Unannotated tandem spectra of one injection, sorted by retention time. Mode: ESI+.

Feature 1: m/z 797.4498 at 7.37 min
n	mz	rel_int
1	797.4479	100
2	797.6304	3

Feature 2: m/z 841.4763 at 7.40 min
n	mz	rel_int
1	95.8906	1
2	152.0216	1
3	184.0727	1
4	393.2081	1
5	841.4731	100

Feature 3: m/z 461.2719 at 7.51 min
n	mz	rel_int
1	460.2115	1
2	460.2580	19
3	461.1717	6
4	461.2167	6
5	461.2692	100

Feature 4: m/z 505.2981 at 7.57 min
n	mz	rel_int
1	139.0150	1
2	201.0334	1
3	305.2105	1
4	505.2960	100

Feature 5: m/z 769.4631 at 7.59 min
n	mz	rel_int
1	184.0726	3
2	673.4092	3
3	691.4283	12
4	692.4204	3
5	709.4381	51
6	710.4423	14
7	751.4493	4
8	752.4378	3
9	769.4608	100

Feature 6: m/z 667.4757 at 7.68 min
n	mz	rel_int
1	56.0647	5
2	58.9973	6
3	74.9120	5
4	93.9373	5
5	133.1011	8
6	146.9968	6
7	149.0962	5
8	161.0945	6
9	163.9886	6
10	189.0905	6
11	196.0224	6
12	275.1283	6
13	324.1002	6
14	430.8221	6
15	475.0772	6
16	509.9032	7
17	511.4926	6
18	561.2913	6
19	635.2411	7
20	667.4738	100

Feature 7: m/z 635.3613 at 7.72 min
n	mz	rel_int
1	635.3592	100

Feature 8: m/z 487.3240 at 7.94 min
n	mz	rel_int
1	95.0847	2
2	106.9830	1
3	111.0790	1
4	121.0640	2
5	121.1002	2
6	123.0796	2
7	133.0860	1
8	135.0793	2
9	137.0594	2
10	149.0956	2
11	167.0691	2
12	171.0791	2
13	171.1168	2
14	180.8250	1
15	189.0905	1
16	195.0999	1
17	201.0896	2
18	201.1263	2
19	205.0825	1
20	205.1219	2
21	211.1101	2
22	217.1205	3
23	227.1048	1
24	245.1153	3
25	257.1155	1
26	265.1220	2
27	349.1411	2
28	359.1812	1
29	409.1941	2
30	409.2359	2
31	427.2056	2
32	427.3503	1
33	455.2026	3
34	469.2151	3
35	479.9936	3
36	487.3229	100

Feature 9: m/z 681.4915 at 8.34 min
n	mz	rel_int
1	53.9435	5
2	81.0694	8
3	89.0592	9
4	97.9078	5
5	121.1011	4
6	133.0856	6
7	139.0149	8
8	161.0589	5
9	161.0937	6
10	171.1153	5
11	193.0340	5
12	203.2360	5
13	230.8230	5
14	355.0189	12
15	567.5157	6
16	681.4885	100

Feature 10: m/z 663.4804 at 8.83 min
n	mz	rel_int
1	85.9200	4
2	95.0853	5
3	132.1028	4
4	133.1002	5
5	135.0801	8
6	149.0955	10
7	167.1056	4
8	173.1330	5
9	184.0728	11
10	199.1118	6
11	205.0859	5
12	302.7283	5
13	313.8607	4
14	489.2427	13
15	515.7331	4
16	542.6829	5
17	663.4785	100

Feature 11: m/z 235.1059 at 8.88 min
n	mz	rel_int
1	111.0533	22
2	151.0387	53
3	152.0419	3
4	235.1057	100

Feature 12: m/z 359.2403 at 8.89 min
n	mz	rel_int
1	81.0693	5
2	95.0848	6
3	107.0848	2
4	109.1007	5
5	121.1002	3
6	129.0536	2
7	135.1161	3
8	145.1004	3
9	147.1162	3
10	175.1115	2
11	197.1317	2
12	215.1417	2
13	225.1266	3
14	239.1417	2
15	243.1373	2
16	253.1567	2
17	257.1161	2
18	257.1527	3
19	267.1367	3
20	271.1312	2
21	271.1675	3
22	279.2297	4
23	281.1514	3
24	285.1485	5
25	285.1831	4
26	299.1267	3
27	299.1622	7
28	299.1985	4
29	309.1825	2
30	313.1782	3
31	313.2135	2
32	327.1571	7
33	327.1942	4
34	341.1793	5
35	341.2062	5
36	359.2420	100

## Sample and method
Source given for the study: environmental samples
Mass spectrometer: LTQ Orbitrap Elite
Study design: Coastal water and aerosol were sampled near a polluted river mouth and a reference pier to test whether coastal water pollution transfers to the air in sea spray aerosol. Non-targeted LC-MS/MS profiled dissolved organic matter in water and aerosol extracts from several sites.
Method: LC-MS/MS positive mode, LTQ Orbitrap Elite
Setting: pier ocean water
Material: seawater or river water
Extract: PPL solid-phase extraction
Site: Imperial Beach
Latitude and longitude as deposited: 32.58 N, 117.14 W
Study: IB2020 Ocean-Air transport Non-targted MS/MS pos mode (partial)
